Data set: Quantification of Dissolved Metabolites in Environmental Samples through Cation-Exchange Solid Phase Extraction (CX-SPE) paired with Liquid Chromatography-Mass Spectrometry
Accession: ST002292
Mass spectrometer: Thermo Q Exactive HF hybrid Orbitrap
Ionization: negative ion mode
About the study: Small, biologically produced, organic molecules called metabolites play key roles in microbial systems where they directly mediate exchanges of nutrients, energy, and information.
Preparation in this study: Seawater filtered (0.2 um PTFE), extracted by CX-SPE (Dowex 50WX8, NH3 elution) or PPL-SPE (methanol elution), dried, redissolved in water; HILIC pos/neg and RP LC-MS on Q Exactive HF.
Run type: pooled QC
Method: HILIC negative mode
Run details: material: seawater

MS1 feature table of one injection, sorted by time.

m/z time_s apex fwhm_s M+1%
117.055 124 4.5e4 24 -
110.939 124 4.4e4 7 -
211.007 124 4.3e4 8 -
257.240 124 4.3e4 23 -
514.326 124 4.1e4 7 -
94.963 124 3.7e4 47 -
215.997 125 2.2e5 5 -
227.093 125 1.0e5 68 -
193.018 125 7.6e4 4 -
109.941 125 4.0e4 177 -
239.002 126 2.3e5 6 -
171.012 126 1.5e5 5 -
169.066 126 1.1e5 5 -
181.025 126 8.8e4 7 -
145.086 126 6.0e4 8 -
61.011 126 5.2e4 6 -
226.011 127 2.0e5 6 -
131.071 127 1.6e5 6 -
214.145 127 1.1e5 7 -
133.065 127 9.6e4 21 -
172.991 127 6.4e4 7 -
177.055 127 4.4e4 10 -
139.076 127 3.8e4 11 -
196.007 128 1.1e5 5 -
269.970 128 5.8e4 8 -
135.062 128 4.1e4 4 -
163.040 129 2.7e5 7 -
185.991 129 1.5e5 6 -
227.549 129 5.4e4 20 -
358.958 129 4.7e4 4 -
235.061 129 3.9e4 11 -
336.402 129 3.8e4 4 -
135.044 130 3.2e5 6 -
173.118 130 2.6e5 9 -
151.039 130 1.5e5 8 -
110.024 130 1.3e5 12 -
95.060 130 6.6e4 32 -
165.041 130 5.1e4 13 -
180.078 130 4.9e4 6 -
168.077 130 4.8e4 6 -
176.057 130 4.6e4 7 -
154.014 130 3.7e4 7 -
186.078 131 3.1e5 5 -
122.035 131 3.1e5 6 -
95.024 131 2.9e5 7 -
138.067 131 2.7e5 5 -
123.067 131 2.6e5 5 -
177.078 131 2.6e5 6 -
66.009 131 2.6e5 9 -
90.009 131 2.5e5 9 -
91.021 131 2.5e5 5 -
96.056 131 2.5e5 7 -
108.056 131 2.5e5 7 -
173.082 131 2.4e5 7 -
111.055 131 2.3e5 10 -
161.082 131 2.3e5 6 -
213.023 131 2.3e5 6 -
162.067 131 2.3e5 5 -
172.062 131 2.3e5 5 -
175.062 131 2.2e5 5 -
146.072 131 2.1e5 6 -
144.056 131 2.1e5 7 -
135.067 131 2.1e5 4 -
149.046 131 2.1e5 4 -
147.012 131 2.0e5 5 -
198.078 131 2.0e5 4 -
65.997 131 2.0e5 8 -
134.072 131 2.0e5 4 -
187.062 131 2.0e5 15 -
162.078 131 1.9e5 5 -
121.040 131 1.9e5 6 -
116.025 131 1.7e5 6 -
189.078 131 1.6e5 5 -
93.008 131 1.5e5 8 -
160.062 131 1.5e5 6 -
97.040 131 1.5e5 8 -
190.073 131 1.4e5 6 -
184.062 131 1.4e5 7 -
160.051 131 1.3e5 6 -
200.094 131 1.3e5 5 -
225.090 131 1.3e5 4 -
146.035 131 1.3e5 5 -
174.078 131 1.2e5 5 -
161.046 131 1.2e5 4 -
104.024 131 1.2e5 7 -
202.074 131 1.2e5 5 -
216.089 131 1.2e5 7 -
133.040 131 1.2e5 9 -
183.067 131 1.1e5 6 -
158.047 131 1.1e5 6 -
148.062 131 1.1e5 5 -
69.008 131 1.0e5 17 -
115.029 131 1.0e5 5 -
142.040 131 1.0e5 8 -
165.078 131 1.0e5 5 -
204.089 131 1.0e5 5 -
210.078 131 1.0e5 8 -
191.094 131 9.8e4 7 -
79.029 131 9.3e4 14 -
156.056 131 9.2e4 6 -
